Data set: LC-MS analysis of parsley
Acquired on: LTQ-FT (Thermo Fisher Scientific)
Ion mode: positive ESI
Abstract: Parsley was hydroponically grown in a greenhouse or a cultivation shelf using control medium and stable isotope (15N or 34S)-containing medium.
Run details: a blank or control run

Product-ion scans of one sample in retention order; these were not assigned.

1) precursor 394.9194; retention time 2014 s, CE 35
mz,intensity
353.752,100
356.837,77
349.215,62
265.114,57
308.755,52
376.979,50
379.306,39
348.398,37
366.162,36
351.201,30
292.120,29
339.212,29
295.232,24
359.992,22
313.215,22
213.262,21
282.864,20
354.896,20

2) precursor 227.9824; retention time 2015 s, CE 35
mz,intensity
186.890,100

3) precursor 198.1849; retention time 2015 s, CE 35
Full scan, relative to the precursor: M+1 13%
mz,intensity
96.930,100
83.029,98
69.031,58
107.064,53
95.029,52
121.018,49
93.035,47
80.951,47
111.042,47
113.999,36
180.074,31
100.083,30
128.107,25
78.969,22
86.036,22
125.095,22
66.999,17
109.042,13

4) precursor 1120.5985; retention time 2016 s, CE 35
mz,intensity
1100.243,100
1097.802,67
870.474,57
788.135,28
1103.211,19

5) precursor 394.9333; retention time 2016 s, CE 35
mz,intensity
376.829,100
353.685,90
271.087,69
265.103,48
339.048,40
197.202,31
367.051,30
349.254,30
194.996,28
282.153,25
371.696,22
151.873,22
332.185,22
290.756,21
234.820,19
374.696,18
351.861,16
282.788,14

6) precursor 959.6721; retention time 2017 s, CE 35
mz,intensity
940.725,100
913.488,26
931.395,25
923.528,20
898.932,18
941.631,10

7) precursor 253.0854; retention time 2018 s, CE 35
mz,intensity
235.025,100
151.060,68
212.046,46
207.173,37
225.185,32
194.898,24
174.927,22
176.793,16
197.040,11
209.040,11
238.004,10
132.974,10
234.160,10
211.242,9
233.014,9
244.758,9
217.167,8
208.108,7

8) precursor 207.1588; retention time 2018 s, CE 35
mz,intensity
151.018,100
133.098,50
145.050,41
89.035,23
189.084,18
179.027,6
106.980,4
123.150,4
137.078,4
166.087,4
161.120,3
134.971,2

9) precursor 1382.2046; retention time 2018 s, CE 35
mz,intensity
1338.886,100
1254.500,26

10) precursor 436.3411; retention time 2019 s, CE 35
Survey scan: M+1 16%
mz,intensity
392.147,100
391.273,32
419.332,30
396.153,16
398.077,9
253.116,8
418.715,7
341.390,6
420.393,6
243.224,5
331.237,5
283.285,5
413.386,4
256.951,3
258.892,3
260.907,3
311.299,2
335.889,2

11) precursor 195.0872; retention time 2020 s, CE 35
mz,intensity
137.995,100
133.047,14
177.062,12
88.948,9
151.006,5
106.987,3
153.940,3
163.121,3
110.109,2
153.096,2
167.205,2

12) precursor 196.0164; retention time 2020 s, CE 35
mz,intensity
138.024,100
154.949,74
139.127,11
151.005,10
133.051,8
89.006,8
177.175,7
152.037,6
178.052,6
110.046,5
172.789,5
137.166,5
133.984,4
179.056,3
81.088,3
167.919,2

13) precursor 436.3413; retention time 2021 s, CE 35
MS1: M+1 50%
mz,intensity
392.175,100
391.169,59
419.513,26
395.944,18
414.920,13
280.135,6
265.330,6
279.241,5
283.107,5
393.948,4
182.943,4
409.736,4
305.133,3
228.242,3
324.687,3
134.890,3
128.956,3
405.445,2

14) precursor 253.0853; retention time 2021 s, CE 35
mz,intensity
235.069,100
151.078,54
195.074,39
197.131,33
225.127,28
176.903,19
238.110,17
175.056,16
183.060,14
207.006,11
95.019,11
217.001,10
120.964,9
146.979,8
134.946,8
165.029,7
179.167,7
209.106,7

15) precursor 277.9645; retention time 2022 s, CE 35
mz,intensity
235.080,100
237.005,47
236.197,16
259.257,15
260.060,11
171.051,7
231.073,4
193.148,4
231.926,3
249.241,3
128.980,3
250.277,3
264.792,3
268.966,2
172.178,2
165.107,2
219.967,2

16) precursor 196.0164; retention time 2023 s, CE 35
mz,intensity
138.003,100
154.948,71
139.069,14
151.180,8
152.044,6
179.128,5
178.064,5
110.094,4
133.055,4
89.013,3
107.022,2
172.993,2
90.066,2
163.049,2

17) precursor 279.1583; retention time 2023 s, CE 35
mz,intensity
204.870,100
167.046,63
149.027,59
261.093,30
237.825,29
201.143,13
250.938,12
243.300,7
262.144,7
232.767,6
215.978,5
165.010,5
159.197,4
207.029,4
131.018,3
203.239,3
236.124,3
251.986,3

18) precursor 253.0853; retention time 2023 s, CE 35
mz,intensity
234.939,100
151.048,42
196.990,18
211.159,12
176.948,12
211.940,10
209.107,9
195.166,9
174.933,8
207.161,7
210.142,7
243.276,7
152.086,7
128.879,7
160.809,6
146.870,6
241.917,5
238.172,5

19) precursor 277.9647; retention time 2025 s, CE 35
mz,intensity
235.206,100
259.222,13
260.077,13
250.052,4
106.095,4
161.080,3
221.063,2
231.037,2

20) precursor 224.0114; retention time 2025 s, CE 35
mz,intensity
182.887,100
207.144,25
205.982,13
208.118,9
200.982,9
180.170,6
153.052,5
164.111,5
152.115,4
195.973,3
178.858,2
178.024,2

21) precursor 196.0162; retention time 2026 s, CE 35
mz,intensity
138.106,100
154.961,89
139.017,24
177.998,7
89.061,7
133.071,5
177.083,4
110.074,3
152.032,3
180.193,2
161.057,2
163.154,2

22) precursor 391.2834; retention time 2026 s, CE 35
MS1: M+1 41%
mz,intensity
148.979,100
150.027,39
279.949,26
167.054,22
279.164,21
168.123,19
374.165,17
350.798,14
118.993,6
375.305,6
252.095,5
356.083,5
351.890,4
227.093,3
367.064,3
302.770,2
377.430,2
166.082,2

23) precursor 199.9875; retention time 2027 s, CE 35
mz,intensity
158.951,100

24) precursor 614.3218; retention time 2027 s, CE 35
mz,intensity
567.975,100
573.475,90
597.344,63
539.990,52
576.831,50
523.870,48
595.318,44
572.178,38
379.173,29
252.786,29
331.119,27
569.535,25
482.476,20
570.824,20
553.942,19
485.856,18
586.605,17
488.176,16

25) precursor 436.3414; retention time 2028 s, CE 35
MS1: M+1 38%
mz,intensity
391.158,100
418.146,11
394.775,7
149.043,7
389.460,3
279.004,3
419.057,2

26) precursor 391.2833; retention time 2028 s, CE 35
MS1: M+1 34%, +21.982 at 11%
mz,intensity
149.046,100
280.078,25
150.035,25
281.239,16
346.398,14
167.009,12
347.200,9
374.142,9
372.059,8
375.046,8
351.153,7
167.935,7
225.271,6
259.841,6
377.714,5
333.189,4
278.788,4
287.190,4

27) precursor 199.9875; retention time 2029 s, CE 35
mz,intensity
158.854,100

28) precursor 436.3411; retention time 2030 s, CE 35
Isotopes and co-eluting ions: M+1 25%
mz,intensity
391.110,100
417.983,7
394.655,7
149.062,5
414.720,5
278.952,4
419.316,4
406.730,3
399.892,2

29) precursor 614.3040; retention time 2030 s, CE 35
mz,intensity
594.601,100
577.743,35
554.303,32
512.609,28
357.010,27
571.606,25
595.875,18
582.046,18
574.020,18
534.842,15
596.853,14
569.454,14
389.284,13
502.862,13
593.200,12
588.455,12
525.337,12
244.832,11

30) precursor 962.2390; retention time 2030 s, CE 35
mz,intensity
945.655,100
948.056,58
870.113,57
899.979,43
897.683,41
915.977,26

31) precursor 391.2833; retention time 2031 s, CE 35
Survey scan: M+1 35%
mz,intensity
148.973,100
149.913,48
166.922,38
279.056,22
350.976,20
279.881,20
373.782,19
375.007,12
347.128,7
287.851,6
240.140,6
364.919,5
245.865,3
278.044,3
202.975,3
352.011,3
362.038,3
244.941,2

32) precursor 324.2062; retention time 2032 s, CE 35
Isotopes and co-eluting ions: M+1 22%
mz,intensity
268.207,100
212.060,3

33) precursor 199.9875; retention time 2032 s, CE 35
mz,intensity
158.843,100

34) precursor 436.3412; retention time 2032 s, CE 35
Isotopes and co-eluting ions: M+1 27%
mz,intensity
391.106,100
390.352,14
395.024,7
417.758,7
227.016,4
418.402,4
376.947,3
149.104,3
259.761,3
355.436,3
332.211,2

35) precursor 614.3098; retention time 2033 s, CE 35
mz,intensity
595.765,100
567.991,60
464.080,52
520.961,37
536.776,25
518.391,22
534.262,22
374.278,20
586.739,19
517.669,18
571.739,17
599.319,17
596.769,15
550.787,15
569.675,15
568.646,11
582.215,7
577.672,7

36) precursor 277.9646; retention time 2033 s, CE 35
mz,intensity
236.731,100
235.202,69
259.969,24
259.123,9
241.211,5
261.287,4
191.221,4
231.889,3
233.829,3
122.944,3
200.892,3
242.065,2
231.185,2
175.218,2

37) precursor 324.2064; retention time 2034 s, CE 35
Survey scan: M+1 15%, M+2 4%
mz,intensity
268.173,100
212.137,4

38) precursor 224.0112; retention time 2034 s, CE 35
mz,intensity
182.891,100
207.010,25
152.042,11
153.174,10
200.889,6
208.070,6
145.120,3
195.156,2

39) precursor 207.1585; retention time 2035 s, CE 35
mz,intensity
151.081,100
133.056,53
145.093,35
188.960,20
89.021,19
161.088,6
165.953,5
101.048,3
163.074,3
147.138,3
106.911,3
118.928,2

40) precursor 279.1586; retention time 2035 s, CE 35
mz,intensity
204.781,100
149.069,46
167.053,45
261.120,18
238.023,15
235.173,10
201.057,7
251.014,5
237.148,5
236.271,3
223.099,3
195.228,3
251.920,2
169.117,2

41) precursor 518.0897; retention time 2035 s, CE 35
mz,intensity
508.663,100
500.048,64
504.114,44
495.972,38
489.156,30
444.203,27
477.065,26
293.863,25
474.948,23
402.154,20
285.210,17
493.030,16
501.441,11
472.038,10
235.283,10
494.496,10
481.768,7

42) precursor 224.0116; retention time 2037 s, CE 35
mz,intensity
182.972,100
207.106,22
153.108,12
205.986,11
205.079,5
208.166,5
181.824,5
210.124,4
165.113,3
167.101,3
194.963,3
137.941,2
177.970,2

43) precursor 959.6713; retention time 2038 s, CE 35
mz,intensity
923.584,100
937.535,58
921.361,47
904.906,40
830.331,34
913.983,30
792.369,22
607.068,17

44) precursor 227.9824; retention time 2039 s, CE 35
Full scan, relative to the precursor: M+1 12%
mz,intensity
186.878,100
210.256,2

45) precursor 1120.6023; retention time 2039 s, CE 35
mz,intensity
1097.950,100
989.948,80
678.353,32
1103.021,30
1094.556,19
890.206,17
901.140,13

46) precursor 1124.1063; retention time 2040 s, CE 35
mz,intensity
880.099,100
1117.227,24
1109.323,22
881.345,21
759.113,20
972.097,17
1044.498,16
890.927,16
990.466,12
666.942,9

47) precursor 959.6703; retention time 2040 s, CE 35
mz,intensity
945.955,100
889.901,87
916.949,69
912.880,34
940.690,30

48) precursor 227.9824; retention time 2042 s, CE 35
mz,intensity
186.861,100

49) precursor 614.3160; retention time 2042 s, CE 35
mz,intensity
596.755,100
576.226,59
591.528,32
471.960,27
568.056,26
489.472,25
261.154,23
569.568,23
595.764,20
239.234,18
602.504,12
335.242,8
584.166,7
570.211,7
597.452,4

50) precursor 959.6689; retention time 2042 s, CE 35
mz,intensity
932.512,100
941.342,56
831.898,47
887.733,37
837.052,26
903.710,23
959.680,19
924.621,18
945.990,7

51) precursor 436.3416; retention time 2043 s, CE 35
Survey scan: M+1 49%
mz,intensity
392.099,100
391.245,53
419.011,27
396.077,19
409.893,14
416.795,14
279.287,10
420.273,8
400.763,7
333.358,7
279.932,7
149.132,7
317.154,5
150.060,4
245.241,4
390.325,4
394.125,4
177.126,3

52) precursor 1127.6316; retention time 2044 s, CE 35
mz,intensity
1116.522,100
1104.471,36
1108.996,28
876.858,12
1073.352,6

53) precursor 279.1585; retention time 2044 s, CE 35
mz,intensity
204.899,100
148.941,45
167.022,39
261.079,24
237.816,20
201.032,12
236.764,6
223.247,6
262.327,5
251.231,5
208.970,3
207.011,2
86.870,2

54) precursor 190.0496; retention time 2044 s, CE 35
mz,intensity
148.885,100
171.979,42
175.212,14
144.897,7
167.099,4
146.009,2
134.075,2
170.067,2

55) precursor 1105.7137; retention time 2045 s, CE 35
mz,intensity
1090.350,100
995.700,81
935.473,65

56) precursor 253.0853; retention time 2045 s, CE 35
mz,intensity
151.082,100
235.017,99
225.130,47
207.085,46
211.174,36
195.238,33
224.092,28
237.943,22
197.185,16
212.007,12
129.128,12
152.076,9
165.067,9
167.160,8
237.096,8
131.089,7
208.964,7
126.136,6

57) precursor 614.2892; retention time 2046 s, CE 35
mz,intensity
597.241,100
595.752,95
596.604,63
580.395,39
485.019,38
572.715,36
569.794,36
538.674,34
568.165,34
274.122,24
568.993,23
332.823,17
577.799,16
584.315,14
579.115,11
553.338,9
539.887,7

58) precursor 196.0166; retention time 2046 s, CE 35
mz,intensity
138.004,100
154.948,56
139.066,20
133.022,8
178.075,7
89.010,7
177.115,7
151.927,5
151.154,4
184.113,2
161.119,2
89.995,2
150.048,2
81.008,2

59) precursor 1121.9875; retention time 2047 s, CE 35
mz,intensity
990.030,100
890.192,31
878.303,15
777.986,13
879.803,6
789.845,6
522.457,5
991.219,5
678.175,5
767.108,5
890.968,4
779.417,4
877.620,3
970.016,2
768.107,2
589.765,2
659.392,2
1103.086,2

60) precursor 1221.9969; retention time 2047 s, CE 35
mz,intensity
1090.170,100
990.168,47
878.153,18
977.984,14
890.296,8
778.236,6
1069.916,5
778.964,4
1147.675,4
420.989,4
979.220,3
991.222,3
858.032,3
678.190,3
542.271,3
969.971,3
562.937,2
1091.232,2
